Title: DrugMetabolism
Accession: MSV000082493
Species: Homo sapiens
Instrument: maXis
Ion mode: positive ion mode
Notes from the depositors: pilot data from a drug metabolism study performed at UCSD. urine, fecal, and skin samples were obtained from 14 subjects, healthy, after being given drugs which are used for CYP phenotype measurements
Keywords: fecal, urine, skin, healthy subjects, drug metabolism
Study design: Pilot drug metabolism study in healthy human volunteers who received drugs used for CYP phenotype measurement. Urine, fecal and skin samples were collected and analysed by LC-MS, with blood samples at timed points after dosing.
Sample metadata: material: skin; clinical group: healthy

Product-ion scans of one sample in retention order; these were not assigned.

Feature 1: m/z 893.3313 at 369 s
MAIN PEAKS, above 15% of base peak: 893.331
OTHER PEAKS, below 15%: 145.065,147.044,157.108,175.133,191.076,538.850,648.614,716.916,762.040

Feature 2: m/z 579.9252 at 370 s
MAIN PEAKS, above 15% of base peak: 81.025,115.107,173.152,185.131,214.155,231.195,272.195,272.698,571.917,579.928

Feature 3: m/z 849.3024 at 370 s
MAIN PEAKS, above 15% of base peak: 849.302
OTHER PEAKS, below 15%: 108.082,115.070,337.111,365.132,679.463,761.023,845.074,846.882,847.640

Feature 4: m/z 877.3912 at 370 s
MAIN PEAKS, above 15% of base peak: 873.654,874.661,875.595,877.388
OTHER PEAKS, below 15%: 131.069,270.230,273.199,337.104,781.811,873.584

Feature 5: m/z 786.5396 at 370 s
MAIN PEAKS, above 15% of base peak: 782.543,783.048,783.544,783.874,784.203,784.541,786.539
OTHER PEAKS, below 15%: 365.136,784.035,784.862

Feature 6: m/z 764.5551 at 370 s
MAIN PEAKS, above 15% of base peak: 108.082,115.071,117.087,137.102,175.131,204.152,233.174,760.535,761.031,761.528

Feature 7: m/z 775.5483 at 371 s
MAIN PEAKS, above 15% of base peak: 117.087,133.081,175.131,186.120,244.170,273.184,281.250,302.208,389.253,447.295

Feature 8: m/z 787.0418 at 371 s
MAIN PEAKS, above 15% of base peak: 783.043,783.542,783.872,784.206,787.040
OTHER PEAKS, below 15%: 365.137,782.546,784.046,784.550,785.533

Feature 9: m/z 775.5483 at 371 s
MAIN PEAKS, above 15% of base peak: 117.086,175.131,186.123,215.147,244.164,273.185,281.245,302.209,331.229,505.334

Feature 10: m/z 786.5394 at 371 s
MAIN PEAKS, above 15% of base peak: 782.542,783.043,783.542,786.537
OTHER PEAKS, below 15%: 365.138,783.875,784.059,784.212,784.544,784.884

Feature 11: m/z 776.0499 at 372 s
MAIN PEAKS, above 15% of base peak: 117.086,157.118,175.131,186.123,215.143,244.164,273.188,302.206,389.254,505.336

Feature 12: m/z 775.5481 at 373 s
MAIN PEAKS, above 15% of base peak: 117.087,175.132,186.122,215.145,244.167,273.187,302.207,389.252,447.294,505.339

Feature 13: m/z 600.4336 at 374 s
MAIN PEAKS, above 15% of base peak: 81.025,115.109,117.087,173.153,185.133,214.153,231.194,233.177,243.175,429.279

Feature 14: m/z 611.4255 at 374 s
MAIN PEAKS, above 15% of base peak: 423.360,611.423
OTHER PEAKS, below 15%: 101.091,117.091,173.150,405.346,424.366,425.369,600.438,609.436

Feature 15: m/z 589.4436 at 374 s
MAIN PEAKS, above 15% of base peak: 115.108,117.087,173.152,175.130,233.173
OTHER PEAKS, below 15%: 101.093,115.070,174.147,231.194,291.221

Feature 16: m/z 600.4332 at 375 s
MAIN PEAKS, above 15% of base peak: 81.026,115.108,117.086,173.152,175.131,185.134,214.155,231.194,233.173,243.176

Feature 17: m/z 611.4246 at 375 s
MAIN PEAKS, above 15% of base peak: 611.424
OTHER PEAKS, below 15%: 173.154,214.153,233.175,301.223,423.365,424.363,600.428,608.946,609.443

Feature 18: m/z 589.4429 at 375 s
MAIN PEAKS, above 15% of base peak: 115.108,117.087,173.152,175.131,233.172
OTHER PEAKS, below 15%: 115.073,116.110,176.134,231.195,291.215

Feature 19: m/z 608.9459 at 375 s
MAIN PEAKS, above 15% of base peak: 101.091,115.108,173.151,185.137,214.155,233.181,301.214,423.361,600.433,608.955

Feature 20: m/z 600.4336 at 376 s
MAIN PEAKS, above 15% of base peak: 81.026,115.108,117.088,173.151,175.130,185.133,214.154,231.195,243.175,272.196

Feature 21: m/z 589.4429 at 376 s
MAIN PEAKS, above 15% of base peak: 101.091,115.107,117.086,173.152,175.131,233.176
OTHER PEAKS, below 15%: 99.077,108.082,176.136,291.219

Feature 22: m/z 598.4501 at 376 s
MAIN PEAKS, above 15% of base peak: 81.026,115.108,117.086,173.151,175.131,185.133,214.154,231.195,243.176,272.196

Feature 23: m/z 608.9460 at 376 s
MAIN PEAKS, above 15% of base peak: 115.109,173.149,185.133,214.158,231.194,243.176,272.199,600.432,605.486,608.951

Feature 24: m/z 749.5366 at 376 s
MAIN PEAKS, above 15% of base peak: 117.085,175.133,233.172,281.249,745.506,745.846,746.184
OTHER PEAKS, below 15%: 108.084,137.105,747.549

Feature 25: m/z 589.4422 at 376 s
MAIN PEAKS, above 15% of base peak: 115.108,117.087,173.152,175.132,233.174
OTHER PEAKS, below 15%: 101.091,115.072,174.154,176.135,291.216

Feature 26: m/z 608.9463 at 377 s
MAIN PEAKS, above 15% of base peak: 81.025,115.107,173.154,185.135,214.154,243.175,272.195,272.697,600.933,608.955

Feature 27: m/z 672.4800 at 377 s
MAIN PEAKS, above 15% of base peak: 99.077,108.081,117.088,175.131,215.145,224.170,233.174,255.230,425.377,505.331

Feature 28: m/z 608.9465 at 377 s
MAIN PEAKS, above 15% of base peak: 115.110,173.153,185.134,214.154,231.195,233.174,243.178,301.211,423.361,608.947

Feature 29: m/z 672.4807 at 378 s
MAIN PEAKS, above 15% of base peak: 108.080,117.086,137.105,157.121,166.125,175.134,186.120,195.147,233.174,447.299

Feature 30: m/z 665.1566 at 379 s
MAIN PEAKS, above 15% of base peak: 108.081,117.088,137.104,175.131,233.172,495.271,551.329,552.330,607.396,663.451

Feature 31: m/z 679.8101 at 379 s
MAIN PEAKS, above 15% of base peak: 337.106,365.137,366.138
OTHER PEAKS, below 15%: 99.075,186.129,215.143,267.176,338.104,467.811,677.490

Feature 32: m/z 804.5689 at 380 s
MAIN PEAKS, above 15% of base peak: 117.087,157.117,175.133,186.122,215.144,233.173,244.165,273.186,302.207,621.424

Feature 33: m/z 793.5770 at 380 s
MAIN PEAKS, above 15% of base peak: 99.072,101.091,108.083,115.070,117.087,137.104,166.124,175.132,204.152,233.174

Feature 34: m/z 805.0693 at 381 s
MAIN PEAKS, above 15% of base peak: 117.088,175.133,186.122,215.144,244.167,273.189,389.253,505.334,563.375,679.459

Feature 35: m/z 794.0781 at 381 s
MAIN PEAKS, above 15% of base peak: 108.082,117.087,137.104,166.126,175.132,195.149,204.152,233.175,262.197,291.219

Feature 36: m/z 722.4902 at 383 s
MAIN PEAKS, above 15% of base peak: 495.266,551.328,607.392,663.454,664.457
OTHER PEAKS, below 15%: 439.201,552.332,608.396,665.458,685.432

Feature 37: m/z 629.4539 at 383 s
MAIN PEAKS, above 15% of base peak: 81.026,115.108,117.087,173.153,175.130,185.134,214.154,231.194,243.174,627.478

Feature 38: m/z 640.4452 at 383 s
MAIN PEAKS, above 15% of base peak: 640.445
OTHER PEAKS, below 15%: 173.152,177.121,251.045,255.234,283.267,637.498,637.964,638.475,638.529

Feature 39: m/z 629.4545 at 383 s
MAIN PEAKS, above 15% of base peak: 81.026,115.107,117.087,173.151,175.133,185.132,214.157,231.195,233.173,243.177

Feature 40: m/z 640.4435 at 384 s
MAIN PEAKS, above 15% of base peak: 640.445
OTHER PEAKS, below 15%: 115.111,117.087,231.193,243.196,255.235,283.267,311.292,637.970,638.541

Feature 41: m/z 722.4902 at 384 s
MAIN PEAKS, above 15% of base peak: 495.267,551.329,607.392,608.394,663.453,664.457
OTHER PEAKS, below 15%: 439.205,552.333,665.458,685.437

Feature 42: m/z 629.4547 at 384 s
MAIN PEAKS, above 15% of base peak: 81.026,115.108,117.087,173.152,185.133,214.153,231.195,233.174,243.175,272.199

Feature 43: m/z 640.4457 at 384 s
MAIN PEAKS, above 15% of base peak: 640.444
OTHER PEAKS, below 15%: 115.109,173.150,214.152,255.230,272.202,283.264,289.237,637.965,638.467

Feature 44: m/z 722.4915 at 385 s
MAIN PEAKS, above 15% of base peak: 495.265,551.329,607.390,608.394,663.454,664.459
OTHER PEAKS, below 15%: 439.203,552.334,665.461,685.435

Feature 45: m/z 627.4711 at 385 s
MAIN PEAKS, above 15% of base peak: 81.025,115.108,117.087,173.151,185.132,214.155,231.195,243.177,371.244,624.035

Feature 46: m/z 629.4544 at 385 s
MAIN PEAKS, above 15% of base peak: 81.026,115.108,117.087,173.152,175.131,185.133,214.155,231.195,233.175,243.175

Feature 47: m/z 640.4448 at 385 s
MAIN PEAKS, above 15% of base peak: 640.445
OTHER PEAKS, below 15%: 81.026,115.108,117.086,173.155,185.132,214.154,243.176,637.966,638.464

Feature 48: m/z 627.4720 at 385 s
MAIN PEAKS, above 15% of base peak: 81.026,115.108,117.086,173.151,185.132,214.154,231.195,243.175,429.286,624.031

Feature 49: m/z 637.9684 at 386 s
MAIN PEAKS, above 15% of base peak: 81.027,115.108,173.151,185.134,214.154,243.176,255.232,284.266,295.152,637.963

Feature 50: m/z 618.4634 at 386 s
MAIN PEAKS, above 15% of base peak: 115.071,115.108,117.087,173.152,175.132,233.174,291.217,540.007
OTHER PEAKS, below 15%: 101.092,477.990

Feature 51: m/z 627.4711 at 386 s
MAIN PEAKS, above 15% of base peak: 81.025,115.108,117.088,173.151,175.130,185.133,214.154,231.197,243.175,624.034

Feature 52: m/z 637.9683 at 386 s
MAIN PEAKS, above 15% of base peak: 101.092,115.109,173.152,185.131,214.153,243.170,255.230,617.456,635.468,637.961

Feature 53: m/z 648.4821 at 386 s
MAIN PEAKS, above 15% of base peak: 115.107,117.088,173.151,175.130,337.106,338.108
OTHER PEAKS, below 15%: 232.179,233.171,587.302,646.928

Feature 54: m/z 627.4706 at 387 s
MAIN PEAKS, above 15% of base peak: 81.026,115.108,117.088,173.152,175.131,185.134,214.154,231.194,243.176,624.032

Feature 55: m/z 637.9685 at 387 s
MAIN PEAKS, above 15% of base peak: 81.024,115.107,173.151,214.155,233.171,243.178,272.196,283.262,635.463,637.964

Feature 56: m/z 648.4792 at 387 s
MAIN PEAKS, above 15% of base peak: 115.108,175.131,337.105
OTHER PEAKS, below 15%: 117.089,173.153,233.168,255.230,283.265,338.110,646.420

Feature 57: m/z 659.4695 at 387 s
MAIN PEAKS, above 15% of base peak: 115.107,117.089,173.153,185.133,214.154,495.264,551.330,607.390,608.390,659.470

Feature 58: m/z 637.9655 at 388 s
MAIN PEAKS, above 15% of base peak: 81.025,115.108,117.085,173.153,185.131,214.156,231.195,243.175,272.196,637.965

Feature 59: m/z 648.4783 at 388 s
MAIN PEAKS, above 15% of base peak: 117.087,173.150,337.106
OTHER PEAKS, below 15%: 115.109,175.132,233.171,255.235,291.217,338.108,646.423

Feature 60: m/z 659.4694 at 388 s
MAIN PEAKS, above 15% of base peak: 81.025,115.108,117.085,173.151,367.285,495.265,551.329,552.329,607.395,659.475

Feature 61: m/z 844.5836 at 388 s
MAIN PEAKS, above 15% of base peak: 117.088,640.447,841.112,841.581,841.915,842.584,844.586
OTHER PEAKS, below 15%: 245.175,841.631,842.254

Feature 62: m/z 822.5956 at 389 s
MAIN PEAKS, above 15% of base peak: 99.076,117.086,137.102,157.119,166.126,173.151,175.131,233.176,349.259,820.568

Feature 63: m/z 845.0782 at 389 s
MAIN PEAKS, above 15% of base peak: 841.579,841.912,842.249,842.590,845.084
OTHER PEAKS, below 15%: 563.381,640.456,841.618,841.692,842.112

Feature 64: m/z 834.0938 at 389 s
MAIN PEAKS, above 15% of base peak: 115.108,117.087,173.152,175.130,186.125,214.155,215.144,233.176,243.173,273.188

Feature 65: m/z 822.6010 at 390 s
MAIN PEAKS, above 15% of base peak: 99.076,101.092,115.107,117.087,166.128,173.152,175.132,233.171,291.216,820.564

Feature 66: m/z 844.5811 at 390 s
MAIN PEAKS, above 15% of base peak: 841.581,844.581
OTHER PEAKS, below 15%: 233.171,244.166,389.260,841.110,841.918,842.097,842.238,842.599

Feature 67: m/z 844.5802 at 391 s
MAIN PEAKS, above 15% of base peak: 844.580
OTHER PEAKS, below 15%: 233.170,447.292,563.375,621.419,841.093,841.569,841.907,842.101,842.586

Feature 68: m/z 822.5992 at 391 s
MAIN PEAKS, above 15% of base peak: 99.075,108.083,117.087,137.104,166.125,175.132,204.155,233.174,262.198,291.219

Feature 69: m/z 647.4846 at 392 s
MAIN PEAKS, above 15% of base peak: 115.108,117.087,175.131,337.104
OTHER PEAKS, below 15%: 99.076,108.081,173.150,176.136,233.176,338.108

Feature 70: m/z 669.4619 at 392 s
MAIN PEAKS, above 15% of base peak: 669.463
OTHER PEAKS, below 15%: 81.026,108.078,115.070,166.130,214.154,215.147,309.286,447.289,667.493

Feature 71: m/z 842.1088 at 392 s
MAIN PEAKS, above 15% of base peak: 117.093,175.132,233.174,244.166,389.251,503.330,505.328,621.411,839.657,842.106

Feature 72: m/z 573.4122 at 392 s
MAIN PEAKS, above 15% of base peak: 570.715,571.059,571.390,573.412
OTHER PEAKS, below 15%: 99.074,337.106,345.207,570.038,570.381,571.717

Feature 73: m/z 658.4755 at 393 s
MAIN PEAKS, above 15% of base peak: 81.027,115.108,117.089,173.152,185.132,214.155,231.193,233.174,243.175,289.239

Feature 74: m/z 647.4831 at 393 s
MAIN PEAKS, above 15% of base peak: 115.108,117.087,173.153,175.133,233.175,337.105
OTHER PEAKS, below 15%: 116.113,234.180,338.108,644.429

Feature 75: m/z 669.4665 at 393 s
MAIN PEAKS, above 15% of base peak: 669.465
OTHER PEAKS, below 15%: 108.082,117.085,173.151,175.133,185.137,231.194,666.987,667.486,667.546

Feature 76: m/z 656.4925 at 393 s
MAIN PEAKS, above 15% of base peak: 81.025,115.108,173.153,185.132,214.154,231.194,233.175,243.177,272.206,339.110

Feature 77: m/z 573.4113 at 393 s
MAIN PEAKS, above 15% of base peak: 570.718,571.052,573.413
OTHER PEAKS, below 15%: 174.074,337.108,485.216,570.382,570.471,571.385,571.722

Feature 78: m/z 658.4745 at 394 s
MAIN PEAKS, above 15% of base peak: 81.025,115.108,117.088,173.152,175.131,185.133,214.155,231.195,243.175,272.197

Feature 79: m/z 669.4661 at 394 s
MAIN PEAKS, above 15% of base peak: 669.466
OTHER PEAKS, below 15%: 115.108,173.151,185.132,233.173,243.175,272.212,666.982,667.479,667.537

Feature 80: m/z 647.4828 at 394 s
MAIN PEAKS, above 15% of base peak: 115.109,117.087,173.152,175.131,233.176,337.105
OTHER PEAKS, below 15%: 99.077,108.084,291.216,338.111

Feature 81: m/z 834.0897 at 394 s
MAIN PEAKS, above 15% of base peak: 117.086,175.131,186.122,233.174,244.166,273.187,447.293,563.378,830.058,830.559

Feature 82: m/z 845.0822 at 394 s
MAIN PEAKS, above 15% of base peak: 845.083
OTHER PEAKS, below 15%: 157.101,621.416,737.503,841.584,841.915,842.101,842.242,842.598,843.107

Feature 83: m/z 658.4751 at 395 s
MAIN PEAKS, above 15% of base peak: 81.026,115.108,117.087,173.151,175.130,185.133,214.153,231.196,233.176,243.175

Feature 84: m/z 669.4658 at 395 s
MAIN PEAKS, above 15% of base peak: 669.465
OTHER PEAKS, below 15%: 117.088,166.127,173.152,214.156,231.191,243.176,272.199,666.986,667.492

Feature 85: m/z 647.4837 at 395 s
MAIN PEAKS, above 15% of base peak: 101.091,115.072,115.107,117.087,173.151,175.130,233.174,337.104
OTHER PEAKS, below 15%: 174.153,291.214

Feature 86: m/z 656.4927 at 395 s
MAIN PEAKS, above 15% of base peak: 81.026,115.108,117.087,173.151,185.134,214.155,231.195,233.173,243.175,272.199

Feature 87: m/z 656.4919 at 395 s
MAIN PEAKS, above 15% of base peak: 81.026,115.108,117.088,173.152,175.132,185.134,214.155,231.193,243.175,272.196

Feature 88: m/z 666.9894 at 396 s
MAIN PEAKS, above 15% of base peak: 81.027,115.108,173.153,185.136,243.171,301.220,608.401,663.460,664.462,666.991

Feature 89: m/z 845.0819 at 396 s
MAIN PEAKS, above 15% of base peak: 845.083
OTHER PEAKS, below 15%: 233.176,273.184,737.503,841.590,841.915,842.107,842.247,842.597,843.100

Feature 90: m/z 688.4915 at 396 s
MAIN PEAKS, above 15% of base peak: 99.076,101.092,115.107,173.152,214.154,233.177,243.174,685.433,685.502,686.797

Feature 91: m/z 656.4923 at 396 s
MAIN PEAKS, above 15% of base peak: 81.026,115.108,117.088,173.152,174.156,185.133,214.154,231.195,243.175,272.195

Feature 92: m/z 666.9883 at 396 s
MAIN PEAKS, above 15% of base peak: 81.026,115.109,117.088,173.154,214.155,243.177,495.269,663.466,664.450,666.991

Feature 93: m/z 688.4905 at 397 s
MAIN PEAKS, above 15% of base peak: 115.109,117.088,173.152,174.155,175.130,185.135,214.155,243.174,272.195,685.528

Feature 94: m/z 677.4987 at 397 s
MAIN PEAKS, above 15% of base peak: 117.087,173.151,175.130,337.106,365.137,366.140
OTHER PEAKS, below 15%: 115.107,233.171,291.218,338.108

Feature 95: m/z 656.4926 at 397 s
MAIN PEAKS, above 15% of base peak: 81.026,115.109,117.087,173.152,185.133,214.154,231.195,243.175,272.196
OTHER PEAKS, below 15%: 301.217

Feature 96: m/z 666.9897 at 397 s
MAIN PEAKS, above 15% of base peak: 115.107,173.151,175.133,231.193,243.176,272.195,607.388,663.452,664.455,666.986

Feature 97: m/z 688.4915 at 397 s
MAIN PEAKS, above 15% of base peak: 115.106,117.088,173.151,174.154,175.130,214.152,215.147,231.202,243.176,685.522

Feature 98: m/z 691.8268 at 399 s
MAIN PEAKS, above 15% of base peak: 115.108,117.086,166.126,173.151,175.131,185.133,214.156,233.172,272.197,281.250

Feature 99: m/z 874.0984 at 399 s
MAIN PEAKS, above 15% of base peak: 227.203,874.106
OTHER PEAKS, below 15%: 186.122,244.161,668.448,870.613,870.686,871.135,871.615,871.687

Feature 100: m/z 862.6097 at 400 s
MAIN PEAKS, above 15% of base peak: 99.077,117.087,186.123,233.173,244.165,272.180,302.203,563.383,858.582,859.081
